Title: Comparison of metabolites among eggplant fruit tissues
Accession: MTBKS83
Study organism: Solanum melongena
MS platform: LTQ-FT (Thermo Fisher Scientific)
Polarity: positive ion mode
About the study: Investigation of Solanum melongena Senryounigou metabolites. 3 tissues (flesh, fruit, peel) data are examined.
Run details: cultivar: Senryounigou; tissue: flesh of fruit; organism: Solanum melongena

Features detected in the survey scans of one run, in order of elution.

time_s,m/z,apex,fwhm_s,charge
1275,1102.539,1.1e3,50,-
1275,1155.589,1.0e3,16,-
1277,1242.855,2.6e3,13,-
1277,1010.822,2.3e3,10,-
1277,897.729,1.7e3,18,-
1277,610.212,9.0e2,29,-
1277,236.179,6.1e2,23,-
1280,378.040,2.8e3,36,-
1280,811.395,9.6e2,34,-
1280,380.027,9.3e2,13,-
1280,1102.581,8.0e2,175,-
1280,405.203,6.6e2,44,-
1282,1243.011,1.9e3,23,-
1282,380.042,1.2e3,83,-
1282,224.186,9.1e2,87,-
1282,1123.711,8.8e2,16,-
1285,376.019,1.6e3,29,-
1285,721.198,1.3e3,13,-
1285,609.319,9.6e2,101,-
1287,378.016,1.7e3,19,-
1287,266.233,1.6e3,60,-
1287,609.242,1.2e3,124,-
1287,810.895,1.2e3,44,-
1290,610.234,9.1e2,35,-
1293,391.287,1.9e3,56,-
1293,625.250,7.9e2,40,-
1295,1132.742,1.8e3,85,-
1295,811.394,1.0e3,33,-
1295,405.454,7.9e2,34,-
1295,1119.557,7.8e2,35,-
1295,1140.704,6.7e2,18,-
1298,1118.640,1.7e3,123,1
1298,810.827,1.3e3,111,-
1300,451.160,2.2e3,11,-
1300,1118.850,1.0e3,24,-
1302,266.227,8.7e2,19,-
1302,379.031,7.5e2,38,-
1302,610.247,6.2e2,28,-
1304,468.187,1.8e3,16,-
1304,810.327,1.5e3,125,-
